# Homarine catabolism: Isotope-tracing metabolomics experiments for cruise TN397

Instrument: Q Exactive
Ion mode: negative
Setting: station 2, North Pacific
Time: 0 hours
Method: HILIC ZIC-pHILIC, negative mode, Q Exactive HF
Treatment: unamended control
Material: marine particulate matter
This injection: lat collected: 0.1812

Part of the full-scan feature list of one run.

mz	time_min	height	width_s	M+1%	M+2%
132.9534	10.78	1.4e5	5	-	-
98.9728	10.78	1.4e5	88	-	-
217.9296	10.78	1.0e5	4	-	-
219.9268	10.78	1.0e5	4	-	-
132.8669	10.78	5.9e4	13	-	-
189.0877	10.78	5.4e4	7	-	-
183.9624	10.78	5.2e4	5	-	-
112.9845	10.78	5.0e4	46	-	-
211.9310	10.78	4.3e4	7	-	-
210.9314	10.79	5.6e5	14	-	-
209.9338	10.79	1.5e5	9	-	-
79.9562	10.79	1.3e5	13	-	-
92.9588	10.79	1.1e5	17	-	-
135.8938	10.79	6.3e4	12	-	-
271.0043	10.79	6.3e4	8	-	-
335.0953	10.79	5.1e4	6	-	-
253.0930	10.81	4.0e5	8	10	-
129.0911	10.82	9.4e4	21	-	-
88.0393	10.82	4.5e4	7	-	-
217.0481	10.84	4.4e5	10	-	-
136.0506	10.84	2.8e5	5	-	-
97.0396	10.84	1.8e5	18	-	-
219.0453	10.84	1.7e5	9	-	-
61.0066	10.84	6.7e4	7	-	-
167.8360	10.84	5.7e4	14	-	-
169.8334	10.84	5.4e4	18	-	-
378.1075	10.84	5.4e4	6	-	-
107.0370	10.84	5.1e4	27	-	-
74.9607	10.87	6.2e4	20	-	-
181.0711	10.89	2.3e5	10	-	-
111.0189	10.89	1.7e5	35	-	-
183.0670	10.89	6.9e4	45	-	-
297.9728	10.89	6.6e4	7	-	-
115.0137	10.89	5.8e4	8	-	-
191.0933	10.89	5.7e4	10	-	-
183.0518	10.90	4.8e4	14	-	-
66.0085	10.95	2.9e5	11	-	-
104.0243	10.95	8.5e4	6	-	-
80.9157	10.96	4.1e5	4	-	-
78.9177	10.96	3.5e5	4	-	-
84.0192	10.96	1.6e5	5	-	-
61.9981	10.96	1.2e5	29	-	-
135.0666	10.96	1.2e5	4	-	-
128.0342	10.96	9.9e4	18	-	-
95.9750	11.00	2.3e5	21	-	-
195.0505	11.00	1.7e5	11	-	-
156.9426	11.00	4.7e4	24	-	-
98.0348	11.01	7.1e4	32	-	-
68.0242	11.01	4.4e4	6	-	-
164.0458	11.03	6.1e4	54	-	-
146.0544	11.03	4.8e4	24	-	-
200.0937	11.04	5.8e4	50	-	-
194.9393	11.04	4.7e4	18	-	-
148.9610	11.06	5.9e4	21	-	-
165.0398	11.07	3.1e5	11	-	-
154.0614	11.07	1.8e5	13	-	-
117.0911	11.07	6.4e4	25	-	-
91.0389	11.07	5.3e4	21	-	-
321.0497	11.09	8.7e4	7	-	-
140.9647	11.09	5.8e4	21	-	-
105.0447	11.12	3.5e5	24	-	-
137.0347	11.12	9.1e4	24	-	-
151.0617	11.12	5.4e4	33	-	-
145.0135	11.15	7.7e4	9	-	-
169.0975	11.15	5.1e4	32	-	-
61.0174	11.17	3.1e5	17	-	-
85.0283	11.18	3.5e5	25	-	-
72.9919	11.18	1.3e5	23	-	-
148.0508	11.20	4.8e5	12	-	-
131.0354	11.20	4.7e5	4	-	-
118.0400	11.20	3.5e5	11	-	-
122.0349	11.20	3.2e5	21	-	-
121.0397	11.20	1.8e5	11	-	-
146.0715	11.20	1.6e5	6	-	-
146.0352	11.20	1.3e5	4	-	-
138.0299	11.20	1.1e5	6	-	-
119.0604	11.20	9.3e4	24	-	-
165.0775	11.20	9.0e4	10	-	-
210.0783	11.20	8.1e4	17	-	-
161.0825	11.20	7.7e4	44	-	-
184.0623	11.20	7.6e4	5	-	-
203.0930	11.20	6.7e4	22	-	-
158.0464	11.20	6.6e4	46	-	-
286.1067	11.20	6.5e4	9	-	-
158.0716	11.20	6.0e4	18	-	-
185.0826	11.20	6.0e4	38	-	-
142.0401	11.20	5.9e4	25	-	-
228.0888	11.20	5.7e4	10	-	-
191.0932	11.20	5.4e4	36	-	-
164.0822	11.20	5.3e4	30	-	-
313.1339	11.20	5.0e4	12	-	-
79.0289	11.20	4.4e4	7	-	-
61.2216	11.21	4.6e4	9	-	-
112.0141	11.23	6.2e4	45	-	-
312.1305	11.24	3.5e5	11	-	-
84.0079	11.24	1.7e5	37	-	-
76.0028	11.24	1.2e5	35	-	-
178.0364	11.24	1.1e5	11	-	-
73.0157	11.24	6.9e4	24	-	-
137.0460	11.24	6.5e4	22	-	-
